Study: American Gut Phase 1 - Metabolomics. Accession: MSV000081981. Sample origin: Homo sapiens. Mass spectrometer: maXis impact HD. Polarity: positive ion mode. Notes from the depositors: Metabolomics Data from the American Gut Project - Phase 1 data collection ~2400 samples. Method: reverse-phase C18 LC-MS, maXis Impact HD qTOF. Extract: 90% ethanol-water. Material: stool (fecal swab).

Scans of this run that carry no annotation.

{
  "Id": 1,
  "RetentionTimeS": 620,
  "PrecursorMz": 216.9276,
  "m_z": [80.932,80.947,90.975,158.032,174.061],
  "int": [29.82,100.00,22.82,14.04,22.82]
}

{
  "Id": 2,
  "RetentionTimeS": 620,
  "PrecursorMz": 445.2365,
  "m_z": [223.062,341.179,353.231,357.190,396.415,399.223,400.244,415.216,443.208,443.257,443.305,445.239],
  "int": [8.40,7.04,5.96,7.59,7.32,16.53,7.32,4.88,5.69,15.99,26.03,100.00]
}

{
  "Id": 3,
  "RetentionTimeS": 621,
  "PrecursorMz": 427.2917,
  "m_z": [90.976,162.974,165.097,175.959,206.889,244.270,247.160,282.972,310.120,316.110,343.771,345.141,381.312,411.233,424.490,425.284,425.323,425.415],
  "int": [55.28,44.75,50.00,73.69,44.75,84.24,63.18,57.93,78.99,42.12,42.12,57.93,65.78,78.99,73.69,100.00,73.69,47.37]
}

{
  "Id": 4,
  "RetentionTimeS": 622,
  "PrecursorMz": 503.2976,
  "m_z": [285.132,296.782,371.834,420.100,424.852,443.167,457.275,458.242,480.986,500.369,501.229,501.354],
  "int": [29.78,21.38,23.67,21.38,18.33,19.85,100.00,22.91,21.38,12.98,13.74,43.51]
}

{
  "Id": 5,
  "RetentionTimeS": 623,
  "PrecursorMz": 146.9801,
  "m_z": [86.060,93.961,122.962,123.921,123.964,133.957,146.979],
  "int": [4.38,3.85,4.03,4.55,100.00,25.93,25.93]
}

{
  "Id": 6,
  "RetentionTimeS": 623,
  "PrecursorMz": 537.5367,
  "m_z": [172.869,249.162,274.791,281.291,282.278,283.280,284.284,299.301,316.790,318.788,336.781,355.191,394.967,408.780,471.814,471.968,477.157,495.019,517.516,534.569,535.322,537.540],
  "int": [6.45,6.16,7.62,28.44,100.00,38.72,5.87,31.96,6.16,7.04,7.62,7.92,7.04,5.87,10.27,7.04,6.74,6.45,9.97,10.27,8.21,55.13]
}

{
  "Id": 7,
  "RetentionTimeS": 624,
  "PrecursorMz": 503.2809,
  "m_z": [175.035,226.951,298.049,317.138,341.183,359.143,360.217,367.208,399.237,418.001,436.984,437.200,457.276,458.292,462.975,487.381,501.322,501.374,501.480,503.280],
  "int": [5.43,3.82,6.44,4.83,4.03,5.23,4.43,5.23,11.87,3.82,3.42,6.44,12.48,3.62,3.82,4.23,8.45,8.85,4.43,100.00]
}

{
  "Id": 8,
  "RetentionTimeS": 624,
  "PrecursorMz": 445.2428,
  "m_z": [80.944,90.978,165.088,183.175,219.056,225.040,298.182,341.194,352.684,369.178,378.330,380.952,387.209,393.100,399.229,442.398,443.157,443.236,443.289,443.330,443.354,445.240],
  "int": [5.21,4.96,5.95,4.96,5.46,6.70,6.95,4.71,4.71,6.20,6.95,8.44,9.92,10.42,11.16,5.21,7.20,4.96,16.13,12.90,12.41,100.00]
}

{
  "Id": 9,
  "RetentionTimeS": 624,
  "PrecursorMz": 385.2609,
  "m_z": [209.074,216.920,241.265,283.151,301.137,316.996,341.189,383.146,383.209,383.272,383.334,385.258],
  "int": [11.07,10.66,9.84,11.07,10.25,15.98,6.97,7.38,13.94,31.15,7.38,100.00]
}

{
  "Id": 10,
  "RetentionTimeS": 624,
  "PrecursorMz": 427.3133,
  "m_z": [80.944,123.041,167.072,183.177,359.016,369.002,369.296,425.292],
  "int": [60.41,52.09,68.73,72.91,43.77,70.82,45.85,100.00]
}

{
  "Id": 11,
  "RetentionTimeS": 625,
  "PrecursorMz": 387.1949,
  "m_z": [90.973,284.809,295.185,318.993,323.162,338.367,341.200,342.190,384.977,385.249,387.199],
  "int": [4.73,5.92,4.54,3.55,3.95,6.51,7.89,4.73,6.31,28.39,100.00]
}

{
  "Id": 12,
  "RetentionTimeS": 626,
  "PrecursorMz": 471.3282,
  "m_z": [82.946,117.091,161.140,216.918,235.020,283.822,333.205,353.154,391.934,425.320,426.779,432.997,439.255,468.986,469.315,471.330],
  "int": [4.31,7.42,7.18,5.98,6.70,5.74,4.54,5.50,5.74,5.98,4.07,11.96,3.83,5.02,13.16,100.00]
}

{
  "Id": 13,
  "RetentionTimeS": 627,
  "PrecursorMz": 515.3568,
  "m_z": [123.047,134.973,191.100,204.984,230.937,230.992,256.264,311.142,374.971,381.301,438.508,447.193,448.962,454.999,464.343,473.271,482.332,512.344,513.272,513.331,513.389,515.354],
  "int": [4.25,5.20,5.20,4.41,4.41,4.72,4.88,3.31,4.41,4.10,3.15,5.67,4.72,3.94,4.10,3.94,4.88,3.78,3.94,3.46,3.46,100.00]
}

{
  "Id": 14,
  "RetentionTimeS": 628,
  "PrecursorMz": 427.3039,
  "m_z": [87.056,90.974,163.114,190.902,199.001,222.997,226.882,288.021,300.976,331.186,383.968,386.955,391.191,396.995,425.198,425.297,427.305],
  "int": [6.03,2.84,4.08,5.85,5.32,5.50,5.85,3.19,3.37,7.80,4.08,2.84,3.72,3.01,4.08,5.32,100.00]
}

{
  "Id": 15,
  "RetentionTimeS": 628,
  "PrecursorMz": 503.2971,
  "m_z": [132.983,159.967,175.153,233.174,300.964,376.060,415.235,436.961,457.287,458.254,492.388,496.416,500.984,501.313,501.371],
  "int": [50.92,49.03,77.32,32.06,41.49,43.38,37.72,52.80,32.06,39.60,82.98,35.83,37.72,54.69,100.00]
}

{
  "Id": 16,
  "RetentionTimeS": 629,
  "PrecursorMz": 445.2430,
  "m_z": [80.950,82.942,158.963,178.147,184.980,230.779,309.216,341.982,349.945,373.446,376.938,385.279,387.130,399.232,399.976,404.936,428.045,442.371,443.257,443.309,445.244],
  "int": [4.16,4.52,5.61,6.51,3.80,3.98,3.26,3.44,5.06,3.44,3.62,3.80,4.70,12.66,3.80,3.98,8.14,3.26,5.24,15.55,100.00]
}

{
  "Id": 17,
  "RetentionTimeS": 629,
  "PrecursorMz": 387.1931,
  "m_z": [82.945,148.982,168.075,184.890,207.089,216.903,283.150,331.198,333.163,339.349,341.194,344.970,385.256,387.199],
  "int": [4.28,5.47,8.09,7.14,5.00,5.00,6.67,4.28,4.76,4.28,15.95,4.05,45.00,100.00]
}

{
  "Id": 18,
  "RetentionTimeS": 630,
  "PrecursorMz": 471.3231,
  "m_z": [89.060,151.106,186.029,197.078,202.851,216.923,316.323,341.121,374.256,412.196,427.242,468.349,468.541,469.307,471.327],
  "int": [5.14,7.43,5.71,6.29,8.00,6.29,7.43,8.00,6.85,4.57,5.14,14.28,13.43,9.43,100.00]
}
